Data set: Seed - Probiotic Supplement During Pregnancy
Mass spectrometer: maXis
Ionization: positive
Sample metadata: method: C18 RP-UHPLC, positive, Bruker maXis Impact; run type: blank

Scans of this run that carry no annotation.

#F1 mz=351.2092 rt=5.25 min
STRONG [above 33% of base peak]:
351.210
MEDIUM [8-33%]:
215.023, 349.194
WEAK [below 8%]:
125.101, 147.116, 169.084

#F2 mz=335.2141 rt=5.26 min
STRONG [above 33% of base peak]:
335.213
MEDIUM [8-33%]:
166.053, 317.207, 333.198
WEAK [below 8%]:
121.025, 122.028, 123.032, 149.057, 167.054

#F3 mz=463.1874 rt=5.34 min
STRONG [above 33% of base peak]:
463.187
MEDIUM [8-33%]:
347.105
WEAK [below 8%]:
233.078, 249.100, 271.110, 335.178, 341.146, 348.109, 349.118, 461.237

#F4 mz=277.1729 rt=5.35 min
STRONG [above 33% of base peak]:
277.174
MEDIUM [8-33%]:
81.068
WEAK [below 8%]:
105.069

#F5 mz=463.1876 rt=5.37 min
STRONG [above 33% of base peak]:
463.188
MEDIUM [8-33%]:
347.106
WEAK [below 8%]:
233.074, 341.150, 348.112, 349.107, 350.118, 389.219, 461.202, 461.243

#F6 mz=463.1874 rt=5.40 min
STRONG [above 33% of base peak]:
463.187
MEDIUM [8-33%]:
243.080, 347.106
WEAK [below 8%]:
129.050, 164.916, 205.120, 233.074, 234.077, 243.045, 244.086, 280.252, 341.157, 348.109, 461.280

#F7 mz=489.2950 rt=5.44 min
STRONG [above 33% of base peak]:
489.295
WEAK [below 8%]:
137.059, 269.131, 417.253, 429.280, 487.265, 487.310

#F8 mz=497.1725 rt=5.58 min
STRONG [above 33% of base peak]:
497.170
MEDIUM [8-33%]:
233.075, 381.087
WEAK [below 8%]:
234.082, 261.107, 305.097, 382.093, 495.190, 495.311

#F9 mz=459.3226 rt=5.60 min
STRONG [above 33% of base peak]:
459.321
MEDIUM [8-33%]:
457.306
WEAK [below 8%]:
233.071

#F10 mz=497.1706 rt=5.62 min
STRONG [above 33% of base peak]:
497.171
MEDIUM [8-33%]:
261.107
WEAK [below 8%]:
277.062, 494.315

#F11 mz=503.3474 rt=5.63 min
STRONG [above 33% of base peak]:
503.349
MEDIUM [8-33%]:
501.271, 501.333
WEAK [below 8%]:
150.060, 261.106, 303.118, 399.153, 501.226

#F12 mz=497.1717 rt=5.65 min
STRONG [above 33% of base peak]:
497.171
MEDIUM [8-33%]:
233.074
WEAK [below 8%]:
157.081, 234.078, 235.080, 261.106, 305.094, 375.131, 381.091, 382.093, 495.328

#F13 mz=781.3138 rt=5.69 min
STRONG [above 33% of base peak]:
781.318
MEDIUM [8-33%]:
279.173, 601.253, 661.272, 721.300, 722.313, 723.300, 779.450
WEAK [below 8%]:
217.045, 339.194, 433.244, 481.204, 602.263, 662.270

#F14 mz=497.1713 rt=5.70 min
STRONG [above 33% of base peak]:
233.074, 381.089, 497.171
WEAK [below 8%]:
157.080, 234.078, 305.094, 382.093, 383.094

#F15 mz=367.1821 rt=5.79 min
STRONG [above 33% of base peak]:
134.982, 152.992, 162.976, 180.986
MEDIUM [8-33%]:
198.995
WEAK [below 8%]:
163.977, 181.988, 255.055, 365.221

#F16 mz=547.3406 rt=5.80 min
STRONG [above 33% of base peak]:
547.340
MEDIUM [8-33%]:
545.353
WEAK [below 8%]:
431.268, 437.195, 487.321

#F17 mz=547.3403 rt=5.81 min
STRONG [above 33% of base peak]:
547.339
MEDIUM [8-33%]:
545.345
WEAK [below 8%]:
149.056, 249.142, 259.128, 429.250, 437.182, 438.190, 453.151, 489.125, 527.323

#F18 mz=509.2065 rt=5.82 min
STRONG [above 33% of base peak]:
509.206
MEDIUM [8-33%]:
507.295, 507.321
WEAK [below 8%]:
119.081, 249.146

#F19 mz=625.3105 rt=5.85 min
STRONG [above 33% of base peak]:
622.020
MEDIUM [8-33%]:
539.998, 623.023, 625.310
WEAK [below 8%]:
393.963, 413.972, 437.209, 455.981, 475.987, 477.983, 541.003, 558.008

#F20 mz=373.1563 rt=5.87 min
STRONG [above 33% of base peak]:
373.154
MEDIUM [8-33%]:
358.195, 371.267
WEAK [below 8%]:
121.023, 201.085, 343.169

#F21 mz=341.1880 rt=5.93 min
STRONG [above 33% of base peak]:
341.188
MEDIUM [8-33%]:
285.124
WEAK [below 8%]:
151.109, 269.133

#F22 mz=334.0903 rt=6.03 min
STRONG [above 33% of base peak]:
105.031, 149.057
MEDIUM [8-33%]:
150.060, 160.988, 178.998, 197.008, 215.018
WEAK [below 8%]:
77.037, 106.034, 180.001, 249.039, 267.048

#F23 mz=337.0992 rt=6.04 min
STRONG [above 33% of base peak]:
337.098
MEDIUM [8-33%]:
105.031, 149.057
WEAK [below 8%]:
77.037, 106.034, 150.060, 160.987, 161.990, 178.998, 180.001, 197.008, 198.012, 211.032, 215.019

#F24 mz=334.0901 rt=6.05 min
STRONG [above 33% of base peak]:
105.031, 149.056
MEDIUM [8-33%]:
150.060, 160.988, 178.998, 197.008, 215.018
WEAK [below 8%]:
77.037, 106.035, 249.039, 267.049, 285.059

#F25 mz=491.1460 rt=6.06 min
STRONG [above 33% of base peak]:
105.031, 149.057, 334.090, 475.099
MEDIUM [8-33%]:
150.060, 160.988, 178.998, 197.008, 249.039, 267.049, 335.093, 371.074, 389.084, 476.102

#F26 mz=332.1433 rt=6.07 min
STRONG [above 33% of base peak]:
105.031, 149.057
MEDIUM [8-33%]:
150.060, 160.988, 178.998, 197.009, 215.019
WEAK [below 8%]:
77.037, 106.035, 249.038, 267.048, 285.061

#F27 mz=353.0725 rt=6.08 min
STRONG [above 33% of base peak]:
105.032, 149.057
MEDIUM [8-33%]:
160.988, 178.998, 197.009, 215.018, 311.074
WEAK [below 8%]:
145.015, 150.058, 180.002, 249.038, 267.048, 285.057, 293.065

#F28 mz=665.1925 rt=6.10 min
STRONG [above 33% of base peak]:
337.099
MEDIUM [8-33%]:
338.103, 339.245, 373.220
WEAK [below 8%]:
149.057, 339.105, 351.078, 351.112, 355.209, 391.233

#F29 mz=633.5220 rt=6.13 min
STRONG [above 33% of base peak]:
149.056, 337.098
MEDIUM [8-33%]:
317.131, 338.102
WEAK [below 8%]:
150.062, 261.105, 279.231, 317.206, 318.135, 319.144, 319.217, 321.192, 339.106, 399.064

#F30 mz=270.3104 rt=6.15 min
STRONG [above 33% of base peak]:
270.311
MEDIUM [8-33%]:
186.219
WEAK [below 8%]:
102.125, 105.032, 109.099, 121.099, 149.057, 184.203, 187.221

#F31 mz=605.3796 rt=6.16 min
STRONG [above 33% of base peak]:
337.099
MEDIUM [8-33%]:
338.102, 605.378
WEAK [below 8%]:
291.189, 427.350

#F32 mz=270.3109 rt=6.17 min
STRONG [above 33% of base peak]:
270.311
MEDIUM [8-33%]:
186.218
WEAK [below 8%]:
85.099, 102.126, 105.032, 149.057, 184.202, 187.221

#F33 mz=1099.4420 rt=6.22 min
STRONG [above 33% of base peak]:
1099.444
MEDIUM [8-33%]:
1039.422, 1040.419
WEAK [below 8%]:
537.270, 739.318, 783.396, 799.343, 859.360, 919.390, 921.376, 979.404, 980.401, 981.394, 1041.443

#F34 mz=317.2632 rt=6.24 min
STRONG [above 33% of base peak]:
105.031, 149.057
MEDIUM [8-33%]:
109.099, 150.059
WEAK [below 8%]:
81.068, 93.068, 95.083, 106.035, 107.081, 121.099, 123.115, 133.099, 137.129, 147.113

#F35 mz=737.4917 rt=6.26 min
STRONG [above 33% of base peak]:
737.492
WEAK [below 8%]:
337.103, 421.177, 434.208, 614.266, 674.294, 734.312, 735.319, 735.480

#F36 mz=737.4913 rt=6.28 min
STRONG [above 33% of base peak]:
737.492
WEAK [below 8%]:
421.196, 614.268, 674.291, 734.309, 735.309

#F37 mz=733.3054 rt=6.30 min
STRONG [above 33% of base peak]:
673.286, 733.307
MEDIUM [8-33%]:
157.097, 295.141, 493.225, 553.250, 613.257, 674.289
WEAK [below 8%]:
239.081, 337.097, 337.231, 373.185, 433.204, 731.429

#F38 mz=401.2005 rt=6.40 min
STRONG [above 33% of base peak]:
345.139, 401.199
MEDIUM [8-33%]:
289.075
WEAK [below 8%]:
149.056, 160.991, 271.063, 312.182, 346.146

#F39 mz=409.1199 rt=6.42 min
STRONG [above 33% of base peak]:
409.119
WEAK [below 8%]:
369.135, 407.143

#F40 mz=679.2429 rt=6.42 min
STRONG [above 33% of base peak]:
351.115
MEDIUM [8-33%]:
337.102, 352.118, 357.143, 677.410
WEAK [below 8%]:
89.057, 131.091, 144.071, 281.131, 369.146, 641.374, 661.625, 661.883, 677.296

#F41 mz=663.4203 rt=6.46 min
STRONG [above 33% of base peak]:
663.419
WEAK [below 8%]:
133.083, 163.073, 188.099, 337.097, 345.181, 346.179, 347.178, 351.115, 357.141, 623.377, 660.380, 661.392, 661.632

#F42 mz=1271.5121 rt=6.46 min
STRONG [above 33% of base peak]:
1271.512
MEDIUM [8-33%]:
1211.500
WEAK [below 8%]:
539.187, 1151.468, 1212.503, 1213.509, 1214.509

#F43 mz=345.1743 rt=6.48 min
STRONG [above 33% of base peak]:
289.112, 345.174
MEDIUM [8-33%]:
215.040, 233.049
WEAK [below 8%]:
80.947, 105.031, 158.983, 163.072, 290.117, 323.090

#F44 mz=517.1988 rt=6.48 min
STRONG [above 33% of base peak]:
149.057
MEDIUM [8-33%]:
105.031, 150.060
WEAK [below 8%]:
113.057, 193.082, 233.072

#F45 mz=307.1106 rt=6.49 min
STRONG [above 33% of base peak]:
105.031, 163.072
MEDIUM [8-33%]:
165.089
WEAK [below 8%]:
95.048, 149.055, 164.075, 179.106, 210.966, 213.231

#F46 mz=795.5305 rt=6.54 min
STRONG [above 33% of base peak]:
795.534
WEAK [below 8%]:
265.092, 321.157, 337.099, 793.472, 793.973

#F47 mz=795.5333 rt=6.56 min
STRONG [above 33% of base peak]:
795.534
WEAK [below 8%]:
792.454, 792.955, 793.460, 793.979

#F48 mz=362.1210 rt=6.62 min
STRONG [above 33% of base peak]:
105.031, 163.072
MEDIUM [8-33%]:
160.988, 178.998, 197.008
WEAK [below 8%]:
77.037, 106.034, 164.076, 215.019, 341.065

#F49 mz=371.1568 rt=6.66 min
STRONG [above 33% of base peak]:
371.156
WEAK [below 8%]:
91.051, 149.058, 283.256

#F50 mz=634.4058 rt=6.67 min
STRONG [above 33% of base peak]:
142.084, 154.084, 454.344
MEDIUM [8-33%]:
124.073, 155.087, 172.093, 365.130, 424.335, 436.333, 455.349, 631.377, 632.367
WEAK [below 8%]:
300.290, 366.133

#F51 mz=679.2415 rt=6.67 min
STRONG [above 33% of base peak]:
337.098, 365.130
MEDIUM [8-33%]:
338.102, 366.131, 371.157, 379.108, 676.390, 676.895, 677.414
WEAK [below 8%]:
163.073, 309.164, 327.179, 339.150, 345.188

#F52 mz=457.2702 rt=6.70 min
STRONG [above 33% of base peak]:
457.269
MEDIUM [8-33%]:
136.919, 369.156, 454.183
WEAK [below 8%]:
123.113, 154.929, 172.938, 190.950, 313.160, 333.137, 351.147, 370.160, 387.165, 455.187

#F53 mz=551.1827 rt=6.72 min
STRONG [above 33% of base peak]:
149.057
MEDIUM [8-33%]:
105.031, 150.060
WEAK [below 8%]:
193.083, 333.089

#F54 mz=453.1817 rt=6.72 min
STRONG [above 33% of base peak]:
453.180
MEDIUM [8-33%]:
136.918
WEAK [below 8%]:
154.931, 172.939, 190.947, 331.147, 333.136, 337.203, 351.141, 365.142, 369.157, 387.166, 419.170, 430.193

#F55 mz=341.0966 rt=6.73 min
STRONG [above 33% of base peak]:
105.031, 163.072
MEDIUM [8-33%]:
142.934, 149.058, 164.076
WEAK [below 8%]:
77.039, 106.034, 133.064, 339.154, 339.243

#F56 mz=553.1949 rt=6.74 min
STRONG [above 33% of base peak]:
553.195
MEDIUM [8-33%]:
149.057, 333.089
WEAK [below 8%]:
105.030, 106.043, 150.060, 163.074, 193.082, 431.161, 550.350, 550.637, 550.980, 551.221, 551.309

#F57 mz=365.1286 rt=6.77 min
STRONG [above 33% of base peak]:
365.128
MEDIUM [8-33%]:
105.031
WEAK [below 8%]:
77.037, 106.034, 160.987, 163.071, 164.075, 178.998, 197.008, 243.094, 244.096

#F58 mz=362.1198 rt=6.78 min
STRONG [above 33% of base peak]:
105.031, 163.071
MEDIUM [8-33%]:
160.987, 178.997, 197.008, 215.017, 243.094
WEAK [below 8%]:
106.035, 164.074

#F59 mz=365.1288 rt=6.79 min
STRONG [above 33% of base peak]:
365.128
MEDIUM [8-33%]:
105.031
WEAK [below 8%]:
106.035, 160.988, 161.990, 163.072, 164.074, 178.998, 197.007, 215.018, 243.094, 244.096

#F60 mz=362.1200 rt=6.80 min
STRONG [above 33% of base peak]:
105.031, 163.072
MEDIUM [8-33%]:
160.987, 178.997, 197.008, 215.017, 243.094
WEAK [below 8%]:
106.034, 164.076
